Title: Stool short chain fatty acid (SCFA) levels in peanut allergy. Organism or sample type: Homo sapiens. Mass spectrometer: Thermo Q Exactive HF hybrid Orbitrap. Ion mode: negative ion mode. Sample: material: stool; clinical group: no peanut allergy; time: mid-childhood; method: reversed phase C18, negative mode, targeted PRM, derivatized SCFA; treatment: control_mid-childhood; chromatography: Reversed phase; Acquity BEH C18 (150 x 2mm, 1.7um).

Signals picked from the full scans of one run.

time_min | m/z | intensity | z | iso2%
8.13 | 159.101 | 1.5e4 | - | -
8.13 | 252.996 | 1.2e4 | - | -
8.13 | 199.939 | 8.7e3 | - | -
8.13 | 356.161 | 8.0e3 | - | -
8.13 | 387.148 | 7.8e3 | - | -
8.13 | 214.107 | 7.4e3 | - | -
8.13 | 324.942 | 6.6e3 | - | -
8.13 | 285.080 | 6.4e3 | - | -
8.13 | 373.132 | 6.1e3 | - | -
8.13 | 322.886 | 1.3e4 | - | -
8.13 | 169.049 | 9.3e3 | - | -
8.13 | 464.878 | 6.1e3 | - | -
8.14 | 391.896 | 1.1e4 | - | -
8.14 | 358.860 | 1.3e4 | - | -
8.14 | 243.956 | 1.3e4 | - | -
8.14 | 292.870 | 1.2e4 | - | -
8.14 | 297.080 | 9.8e3 | - | -
8.15 | 340.103 | 1.8e4 | - | -
8.15 | 250.964 | 1.6e4 | - | -
8.15 | 314.873 | 1.4e4 | - | -
8.15 | 317.056 | 1.3e4 | - | -
8.15 | 314.923 | 9.3e3 | - | -
8.15 | 215.009 | 2.3e4 | - | -
8.15 | 182.988 | 1.2e4 | - | -
8.15 | 355.122 | 1.2e4 | - | -
8.15 | 269.085 | 8.8e3 | - | -
8.16 | 324.087 | 2.2e4 | - | -
8.16 | 277.876 | 1.3e4 | - | -
8.16 | 254.905 | 1.1e4 | - | -
8.16 | 368.034 | 1.1e4 | - | -
8.16 | 425.125 | 1.1e4 | - | -
8.16 | 323.005 | 2.2e4 | - | -
8.16 | 156.924 | 2.2e4 | - | -
8.16 | 213.022 | 1.9e4 | - | -
8.17 | 257.918 | 2.4e4 | - | -
8.17 | 395.019 | 2.1e4 | - | -
8.17 | 174.996 | 1.8e4 | - | -
8.17 | 290.873 | 1.7e4 | - | -
8.17 | 162.911 | 1.7e4 | - | -
8.17 | 297.900 | 1.6e4 | - | -
